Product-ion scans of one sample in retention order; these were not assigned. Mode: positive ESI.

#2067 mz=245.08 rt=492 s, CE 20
mz_array = { 82.03, 84.05, 118.09, 120.05, 125.04, 155.05, 167.05, 179.05, 191.05, 209.06 };
intensity_array = { 0.26, 0.29, 0.69, 0.26, 1.00, 0.78, 0.36, 0.37, 0.47, 0.80 };

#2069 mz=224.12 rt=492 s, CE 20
mz_array = { 126.06, 138.06, 206.11 };
intensity_array = { 0.42, 1.00, 0.37 };

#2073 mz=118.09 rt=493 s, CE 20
mz_array = { 118.09 };
intensity_array = { 1.00 };

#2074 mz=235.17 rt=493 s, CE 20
mz_array = { 118.09, 119.09 };
intensity_array = { 1.00, 0.06 };

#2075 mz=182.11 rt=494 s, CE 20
mz_array = { 69.04 };
intensity_array = { 1.00 };

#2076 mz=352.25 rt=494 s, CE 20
mz_array = { 118.09, 235.17, 236.17 };
intensity_array = { 1.00, 0.36, 0.09 };

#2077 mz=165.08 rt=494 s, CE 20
mz_array = { 120.08 };
intensity_array = { 1.00 };

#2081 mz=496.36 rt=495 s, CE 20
mz_array = { 86.10, 104.11, 105.11, 184.08, 185.08, 478.34, 494.33, 496.35 };
intensity_array = { 0.03, 0.41, 0.02, 0.47, 0.02, 0.05, 0.02, 1.00 };

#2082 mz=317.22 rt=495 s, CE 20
mz_array = { 84.08, 118.09, 317.21 };
intensity_array = { 1.00, 0.27, 0.81 };

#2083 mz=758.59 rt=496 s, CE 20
mz_array = { 184.08, 185.08, 756.57, 758.58 };
intensity_array = { 0.81, 0.06, 0.04, 1.00 };

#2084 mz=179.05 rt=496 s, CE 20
mz_array = { 69.04 };
intensity_array = { 1.00 };

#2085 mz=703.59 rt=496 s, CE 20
mz_array = { 184.08, 185.08, 701.56, 703.58 };
intensity_array = { 1.00, 0.06, 0.08, 0.46 };

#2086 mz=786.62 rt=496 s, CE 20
mz_array = { 184.08, 185.08, 783.58, 784.59, 786.61 };
intensity_array = { 1.00, 0.09, 0.15, 0.63, 0.92 };

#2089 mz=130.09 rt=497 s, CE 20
mz_array = { 84.08, 85.09, 130.09 };
intensity_array = { 1.00, 0.06, 0.10 };

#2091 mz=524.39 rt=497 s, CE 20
mz_array = { 104.11, 105.12, 184.08, 506.37, 522.36, 524.38 };
intensity_array = { 0.53, 0.05, 0.71, 0.04, 0.48, 1.00 };

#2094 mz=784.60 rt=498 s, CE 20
mz_array = { 184.08, 782.58, 784.59 };
intensity_array = { 1.00, 0.57, 0.63 };

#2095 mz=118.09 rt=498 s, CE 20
mz_array = { 72.08, 118.09 };
intensity_array = { 0.02, 1.00 };

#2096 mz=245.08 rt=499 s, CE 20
mz_array = { 82.03, 118.09, 125.04, 148.04, 155.05, 167.05, 191.05, 209.06 };
intensity_array = { 0.15, 1.00, 0.56, 0.15, 0.40, 0.15, 0.22, 0.27 };

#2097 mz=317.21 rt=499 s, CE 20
mz_array = { 84.09, 130.09, 254.18, 317.21 };
intensity_array = { 1.00, 0.11, 0.09, 0.52 };

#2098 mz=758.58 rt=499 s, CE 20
mz_array = { 184.08, 185.08, 756.57, 758.58 };
intensity_array = { 0.89, 0.05, 0.04, 1.00 };

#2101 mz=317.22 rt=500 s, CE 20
mz_array = { 84.08, 85.09, 129.11, 130.09, 147.12, 254.18, 317.21 };
intensity_array = { 1.00, 0.05, 0.04, 0.12, 0.05, 0.15, 0.58 };

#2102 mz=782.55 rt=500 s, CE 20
mz_array = { 184.08, 780.56, 782.58 };
intensity_array = { 1.00, 0.08, 0.76 };

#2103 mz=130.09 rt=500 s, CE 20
mz_array = { 84.08, 85.09, 130.09 };
intensity_array = { 1.00, 0.07, 0.09 };

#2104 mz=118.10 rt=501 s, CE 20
mz_array = { 72.08, 73.09, 118.09 };
intensity_array = { 0.07, 0.01, 1.00 };

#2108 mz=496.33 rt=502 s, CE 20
mz_array = { 86.10, 104.11, 105.12, 184.08, 185.08, 313.28, 478.34, 496.35 };
intensity_array = { 0.03, 0.41, 0.04, 0.55, 0.03, 0.02, 0.05, 1.00 };

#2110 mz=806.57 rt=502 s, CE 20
mz_array = { 184.08, 806.58 };
intensity_array = { 0.88, 1.00 };

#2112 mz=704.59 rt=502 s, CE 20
mz_array = { 184.08, 185.08, 702.57, 704.59 };
intensity_array = { 1.00, 0.07, 0.04, 0.23 };

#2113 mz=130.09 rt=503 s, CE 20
mz_array = { 67.06, 84.08, 85.09, 130.09 };
intensity_array = { 0.04, 1.00, 0.07, 0.09 };

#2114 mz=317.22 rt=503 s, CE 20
mz_array = { 84.09, 85.09, 129.11, 130.09, 254.18, 317.21 };
intensity_array = { 1.00, 0.06, 0.05, 0.07, 0.10, 0.47 };

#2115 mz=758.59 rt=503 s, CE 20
mz_array = { 184.08, 185.08, 756.56, 758.58 };
intensity_array = { 0.85, 0.04, 0.04, 1.00 };

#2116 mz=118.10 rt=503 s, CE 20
mz_array = { 72.08, 118.09 };
intensity_array = { 0.08, 1.00 };

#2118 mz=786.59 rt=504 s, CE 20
mz_array = { 184.08, 783.58, 784.60, 786.61 };
intensity_array = { 1.00, 0.12, 0.54, 0.85 };

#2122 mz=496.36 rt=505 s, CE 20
mz_array = { 104.11, 105.11, 184.08, 185.08, 478.34, 496.35 };
intensity_array = { 0.37, 0.02, 0.42, 0.03, 0.05, 1.00 };

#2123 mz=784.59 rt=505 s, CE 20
mz_array = { 184.08, 782.58, 784.59 };
intensity_array = { 1.00, 0.46, 0.45 };

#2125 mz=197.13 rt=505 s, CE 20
mz_array = { 134.10 };
intensity_array = { 1.00 };

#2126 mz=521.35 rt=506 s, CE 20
mz_array = { 104.11, 184.08, 521.35 };
intensity_array = { 0.92, 1.00, 0.23 };

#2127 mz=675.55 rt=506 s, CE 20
mz_array = { 184.08, 675.55 };
intensity_array = { 1.00, 0.58 };

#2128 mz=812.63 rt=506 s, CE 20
mz_array = { 184.08, 810.61, 812.62 };
intensity_array = { 1.00, 0.86, 0.32 };

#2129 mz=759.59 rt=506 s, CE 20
mz_array = { 184.08, 185.08, 759.58 };
intensity_array = { 1.00, 0.06, 0.54 };

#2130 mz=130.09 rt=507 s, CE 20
mz_array = { 84.08, 85.09, 130.09 };
intensity_array = { 1.00, 0.06, 0.13 };

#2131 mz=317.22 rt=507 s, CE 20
mz_array = { 84.08, 85.09, 130.09, 254.18, 317.21 };
intensity_array = { 1.00, 0.07, 0.10, 0.15, 0.46 };

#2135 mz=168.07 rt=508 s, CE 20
mz_array = { 168.07 };
intensity_array = { 1.00 };

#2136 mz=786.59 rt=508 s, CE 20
mz_array = { 184.08, 783.59, 784.59, 786.61 };
intensity_array = { 0.96, 0.12, 0.69, 1.00 };

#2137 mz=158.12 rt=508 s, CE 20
mz_array = { 112.12, 114.13 };
intensity_array = { 0.61, 1.00 };

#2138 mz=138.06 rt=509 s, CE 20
mz_array = { 138.06 };
intensity_array = { 1.00 };

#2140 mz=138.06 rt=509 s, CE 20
mz_array = { 94.07, 138.06 };
intensity_array = { 0.20, 1.00 };

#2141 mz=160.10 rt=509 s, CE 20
mz_array = { 88.08, 112.12, 114.13, 160.10 };
intensity_array = { 0.49, 0.27, 0.85, 1.00 };

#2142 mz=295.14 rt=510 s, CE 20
mz_array = { 120.09 };
intensity_array = { 1.00 };

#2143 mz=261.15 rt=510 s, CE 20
mz_array = { 84.05, 86.10, 132.11 };
intensity_array = { 0.56, 1.00, 0.90 };

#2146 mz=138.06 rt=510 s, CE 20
mz_array = { 65.04, 92.05, 94.07, 138.06 };
intensity_array = { 0.06, 0.18, 0.22, 1.00 };

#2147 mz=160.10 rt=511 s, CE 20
mz_array = { 88.08, 112.12, 114.13, 160.10 };
intensity_array = { 0.38, 0.10, 0.20, 1.00 };

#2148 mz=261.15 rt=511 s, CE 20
mz_array = { 84.05, 86.10, 132.11, 261.15 };
intensity_array = { 0.62, 1.00, 0.93, 0.25 };

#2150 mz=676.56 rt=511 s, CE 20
mz_array = { 184.08, 676.56 };
intensity_array = { 1.00, 0.19 };

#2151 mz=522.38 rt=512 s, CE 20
mz_array = { 86.10, 104.11, 184.08, 520.35, 522.36 };
intensity_array = { 0.07, 0.86, 1.00, 0.53, 0.70 };

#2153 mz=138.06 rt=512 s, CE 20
mz_array = { 65.04, 78.04, 79.05, 92.05, 93.06, 94.07, 95.07, 96.05, 110.06, 138.06 };
intensity_array = { 0.06, 0.03, 0.03, 0.21, 0.05, 0.22, 0.02, 0.03, 0.06, 1.00 };

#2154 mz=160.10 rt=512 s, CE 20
mz_array = { 88.08, 112.12, 114.13, 160.10 };
intensity_array = { 0.34, 0.04, 0.10, 1.00 };

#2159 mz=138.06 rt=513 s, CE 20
mz_array = { 65.04, 67.06, 78.04, 79.05, 92.05, 93.06, 94.07, 96.05, 110.06, 138.06 };
intensity_array = { 0.06, 0.02, 0.03, 0.02, 0.21, 0.06, 0.25, 0.02, 0.07, 1.00 };

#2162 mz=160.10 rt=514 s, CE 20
mz_array = { 70.07, 88.08, 89.08, 100.08, 102.06, 112.12, 114.13, 160.10 };
intensity_array = { 0.02, 0.34, 0.02, 0.02, 0.02, 0.03, 0.04, 1.00 };

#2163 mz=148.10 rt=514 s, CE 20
mz_array = { 102.06 };
intensity_array = { 1.00 };

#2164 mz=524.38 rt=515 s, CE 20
mz_array = { 104.11, 184.08, 522.36, 524.38 };
intensity_array = { 0.59, 0.50, 0.43, 1.00 };

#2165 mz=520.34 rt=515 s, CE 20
mz_array = { 104.11, 184.08, 520.35 };
intensity_array = { 0.94, 1.00, 0.98 };

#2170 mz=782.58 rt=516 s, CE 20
mz_array = { 184.08, 185.08, 782.58 };
intensity_array = { 1.00, 0.09, 0.83 };

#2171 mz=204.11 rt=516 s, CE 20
mz_array = { 204.11 };
intensity_array = { 1.00 };

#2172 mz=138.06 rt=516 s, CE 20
mz_array = { 65.04, 67.06, 78.04, 79.05, 92.05, 93.06, 94.07, 96.05, 110.06, 138.06 };
intensity_array = { 0.06, 0.02, 0.04, 0.02, 0.20, 0.06, 0.26, 0.03, 0.06, 1.00 };

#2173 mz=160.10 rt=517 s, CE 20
mz_array = { 70.07, 73.03, 82.07, 88.08, 89.08, 100.08, 102.06, 114.13, 160.10 };
intensity_array = { 0.02, 0.02, 0.01, 0.32, 0.01, 0.02, 0.03, 0.03, 1.00 };

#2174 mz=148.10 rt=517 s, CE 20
mz_array = { 102.06, 102.10, 148.10 };
intensity_array = { 0.86, 1.00, 0.75 };

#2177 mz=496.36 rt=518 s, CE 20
mz_array = { 104.11, 105.12, 184.08, 185.08, 478.34, 494.33, 496.35 };
intensity_array = { 0.40, 0.02, 0.50, 0.03, 0.04, 0.02, 1.00 };

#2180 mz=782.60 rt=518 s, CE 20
mz_array = { 184.08, 780.57, 782.58 };
intensity_array = { 1.00, 0.08, 0.66 };

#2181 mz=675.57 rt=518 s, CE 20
mz_array = { 184.08, 675.55 };
intensity_array = { 1.00, 0.44 };

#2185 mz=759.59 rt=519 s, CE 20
mz_array = { 184.08, 759.58 };
intensity_array = { 1.00, 0.54 };

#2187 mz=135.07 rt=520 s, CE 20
mz_array = { 65.04, 67.06, 78.04, 79.05, 92.05, 93.06, 94.07, 96.05, 110.06 };
intensity_array = { 0.20, 0.09, 0.18, 0.06, 0.78, 0.17, 1.00, 0.09, 0.24 };

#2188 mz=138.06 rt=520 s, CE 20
mz_array = { 65.04, 67.06, 78.04, 79.05, 92.05, 93.06, 94.07, 96.05, 110.06, 138.06 };
intensity_array = { 0.07, 0.02, 0.04, 0.02, 0.23, 0.06, 0.27, 0.03, 0.05, 1.00 };

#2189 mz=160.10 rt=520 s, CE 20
mz_array = { 70.07, 73.03, 88.08, 100.08, 102.06, 114.13, 160.10 };
intensity_array = { 0.03, 0.02, 0.37, 0.02, 0.03, 0.06, 1.00 };

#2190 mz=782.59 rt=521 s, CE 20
mz_array = { 184.08, 185.08, 782.58 };
intensity_array = { 1.00, 0.08, 0.72 };

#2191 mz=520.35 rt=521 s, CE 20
mz_array = { 104.11, 184.08, 520.35 };
intensity_array = { 1.00, 0.87, 0.90 };

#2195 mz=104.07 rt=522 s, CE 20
mz_array = { 104.08 };
intensity_array = { 1.00 };

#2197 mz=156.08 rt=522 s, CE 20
mz_array = { 69.05, 88.04, 110.08, 112.12 };
intensity_array = { 1.00, 0.71, 0.73, 0.46 };

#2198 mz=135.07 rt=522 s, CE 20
mz_array = { 65.04, 67.06, 78.04, 79.05, 88.03, 92.05, 93.06, 94.07, 96.05, 110.06 };
intensity_array = { 0.18, 0.08, 0.18, 0.09, 0.10, 0.77, 0.22, 1.00, 0.09, 0.26 };

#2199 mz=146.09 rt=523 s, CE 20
mz_array = { 82.07, 100.08, 102.06, 102.10, 144.11 };
intensity_array = { 0.43, 0.77, 0.65, 0.41, 1.00 };

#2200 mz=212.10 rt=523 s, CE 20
mz_array = { 212.10 };
intensity_array = { 1.00 };

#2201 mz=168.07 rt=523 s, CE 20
mz_array = { 69.04, 103.06, 120.09, 168.08 };
intensity_array = { 0.42, 0.34, 1.00, 0.39 };

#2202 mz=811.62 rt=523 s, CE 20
mz_array = { 184.08, 808.59, 809.61, 811.62 };
intensity_array = { 1.00, 0.33, 0.28, 0.51 };

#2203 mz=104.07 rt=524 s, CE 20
mz_array = { 104.08 };
intensity_array = { 1.00 };

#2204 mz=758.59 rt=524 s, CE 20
mz_array = { 184.08, 756.55, 758.58 };
intensity_array = { 0.89, 0.04, 1.00 };

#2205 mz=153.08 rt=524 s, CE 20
mz_array = { 69.05, 88.04, 110.08 };
intensity_array = { 0.82, 1.00, 0.73 };

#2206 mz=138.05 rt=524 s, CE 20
mz_array = { 65.04, 67.06, 78.04, 79.04, 92.05, 93.06, 94.07, 96.05, 110.06, 138.06 };
intensity_array = { 0.06, 0.02, 0.04, 0.04, 0.22, 0.07, 0.27, 0.03, 0.06, 1.00 };

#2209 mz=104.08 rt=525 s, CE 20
mz_array = { 104.08 };
intensity_array = { 1.00 };

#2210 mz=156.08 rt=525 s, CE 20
mz_array = { 69.05, 70.03, 88.04, 110.08 };
intensity_array = { 0.67, 0.27, 1.00, 0.69 };

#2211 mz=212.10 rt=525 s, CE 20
mz_array = { 72.09, 90.09, 123.02, 168.07, 212.10 };
intensity_array = { 0.17, 0.19, 0.17, 0.10, 1.00 };

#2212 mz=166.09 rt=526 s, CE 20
mz_array = { 79.06, 103.06, 104.07, 120.09, 121.09 };
intensity_array = { 0.04, 0.26, 0.04, 1.00, 0.08 };

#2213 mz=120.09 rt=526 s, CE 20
mz_array = { 103.06, 118.09, 120.09 };
intensity_array = { 0.32, 1.00, 0.45 };

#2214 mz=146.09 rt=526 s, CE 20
mz_array = { 82.07, 100.08, 102.06, 144.11, 146.09 };
intensity_array = { 0.55, 1.00, 0.40, 0.99, 0.43 };

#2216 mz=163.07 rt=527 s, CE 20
mz_array = { 103.06, 104.08, 120.09 };
intensity_array = { 0.22, 0.05, 1.00 };

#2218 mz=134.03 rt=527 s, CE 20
mz_array = { 88.03 };
intensity_array = { 1.00 };

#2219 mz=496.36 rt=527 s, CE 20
mz_array = { 86.10, 104.11, 184.08, 478.34, 496.35 };
intensity_array = { 0.04, 0.49, 0.49, 0.07, 1.00 };

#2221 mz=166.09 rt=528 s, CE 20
mz_array = { 93.07, 103.06, 120.09, 121.09 };
intensity_array = { 0.04, 0.23, 1.00, 0.09 };

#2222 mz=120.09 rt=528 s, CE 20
mz_array = { 77.04, 91.06, 95.05, 103.06, 105.05, 118.09, 120.09 };
intensity_array = { 0.19, 0.29, 0.12, 0.77, 0.25, 0.47, 1.00 };

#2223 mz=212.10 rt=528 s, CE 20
mz_array = { 72.08, 88.08, 90.10, 123.02, 168.07, 212.10 };
intensity_array = { 0.15, 0.06, 0.24, 0.19, 0.09, 1.00 };

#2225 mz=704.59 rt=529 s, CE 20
mz_array = { 184.08, 185.08, 698.80, 704.59 };
intensity_array = { 1.00, 0.06, 0.06, 0.21 };

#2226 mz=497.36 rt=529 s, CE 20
mz_array = { 104.11, 184.08, 185.08, 478.34, 497.35 };
intensity_array = { 0.97, 1.00, 0.07, 0.10, 0.54 };

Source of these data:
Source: Homo sapiens
Acquired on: Bruker Impact II QqTOF
Sample: material: serum; method: HILIC; SeQuant ZIC-pHILIC Column; Bruker Impact II QqTOF; clinical group: compensated NAFLD-related cirrhosis; chromatography: HILIC; SeQuant ZIC-pHILIC Column
Project: Cirrhosis-related metabolomics study
